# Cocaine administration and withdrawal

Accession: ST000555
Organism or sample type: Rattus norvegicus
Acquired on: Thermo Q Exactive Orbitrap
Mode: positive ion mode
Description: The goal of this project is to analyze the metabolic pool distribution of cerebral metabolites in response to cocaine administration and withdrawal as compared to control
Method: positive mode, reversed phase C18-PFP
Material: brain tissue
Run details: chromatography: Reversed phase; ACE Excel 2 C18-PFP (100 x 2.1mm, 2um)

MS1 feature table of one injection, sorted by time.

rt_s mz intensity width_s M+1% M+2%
195 599.3 1.6e5 2 - -
198 564.3 2.7e5 2 25 10
201 151.2 1.9e6 2 17 3
201 150.2 2.1e5 3 - -
203 760.2 1.8e5 2 25 -
203 608.4 1.9e5 2 38 11
204 186.1 2.0e5 45 - -
204 817.1 1.9e5 2 30 -
205 184.2 1.5e5 2 - -
206 470.0 4.8e5 2 32 6
206 453.4 4.0e5 2 27 4
206 247.1 2.6e5 2 17 -
206 475.4 2.1e5 2 28 9
206 263.9 2.0e5 2 21 8
206 870.7 1.9e5 3 - -
207 130.2 1.4e5 2 - -
208 850.1 3.7e5 3 - -
208 335.3 2.8e5 2 - -
208 708.5 1.6e5 5 14 -
208 652.3 1.5e5 2 31 18
209 166.2 1.3e5 3 - -
209 737.6 2.9e5 2 - -
209 884.5 1.3e5 2 25 -
210 182.2 2.6e6 2 15 -
210 199.0 2.4e6 3 14 -
210 377.6 9.6e5 2 23 -
210 361.8 4.8e5 2 31 -
210 96.0 3.5e5 5 - -
210 204.2 2.1e5 3 - -
210 595.9 2.0e5 2 - -
210 594.0 1.6e5 2 - -
210 383.9 1.5e5 2 28 -
210 884.1 1.3e5 4 - -
210 597.9 1.3e5 2 57 -
210 181.2 8.7e6 2 - -
210 198.0 7.5e6 3 - -
210 180.3 1.5e6 2 - -
210 197.3 1.0e6 3 - -
210 360.7 9.5e5 2 - -
210 203.1 6.9e5 3 - -
210 135.2 3.8e5 3 - -
210 382.9 3.1e5 2 - -
210 359.6 2.3e5 2 - -
210 596.9 1.9e5 3 - -
210 594.9 1.8e5 3 - -
210 382.2 1.4e5 2 - -
211 95.6 1.5e5 5 - -
213 357.3 2.2e5 2 - -
213 389.3 1.3e5 2 - -
215 764.4 1.4e5 3 - -
216 829.0 8.4e5 2 - -
216 690.9 1.6e5 2 - -
217 379.4 3.2e5 2 - -
220 95.8 2.8e5 9 - -
220 401.2 2.5e5 2 - -
220 401.9 1.5e5 2 - -
221 901.9 1.5e5 4 - -
222 280.3 2.6e5 2 20 -
224 151.2 1.6e6 2 13 -
224 300.0 4.4e5 2 21 4
224 168.1 2.3e5 2 - -
224 183.0 1.6e5 2 - -
224 150.2 6.3e6 2 - -
224 298.9 8.9e5 2 - -
224 167.0 7.2e5 2 - -
224 181.9 5.7e5 2 - -
224 298.0 1.9e5 2 - -
224 172.1 1.9e5 2 - -
224 423.3 1.5e5 2 37 -
224 429.9 1.3e5 2 40 19
225 901.2 3.1e5 2 - -
225 772.5 1.6e5 2 - -
226 180.1 9.2e5 2 - -
226 163.2 2.4e5 3 - -
227 445.3 3.3e5 2 - -
229 243.1 4.0e5 2 17 -
229 171.2 2.3e6 2 10 -
229 930.3 5.2e5 2 - -
229 340.9 2.2e5 2 21 8
230 467.3 2.7e5 2 - -
230 929.5 1.4e5 3 - -
230 467.9 1.3e5 2 - -
232 321.1 2.7e5 2 27 -
233 602.9 6.7e5 2 - -
233 603.9 5.7e5 2 46 18
233 320.0 4.5e5 2 - -
233 302.2 3.7e5 2 - -
233 489.4 2.2e5 2 - -
233 318.3 2.2e5 3 - -
233 303.2 1.4e5 2 30 -
234 319.0 8.9e5 2 - -
234 301.2 5.4e5 2 - -
234 601.9 2.1e5 2 - -
234 300.2 1.4e5 2 - -
234 625.0 1.3e5 2 - -
234 324.3 1.3e5 2 - -
234 196.0 3.6e5 3 - -
236 511.4 3.9e5 2 - -
237 211.9 2.4e5 2 - -
238 533.4 3.2e5 2 15 -
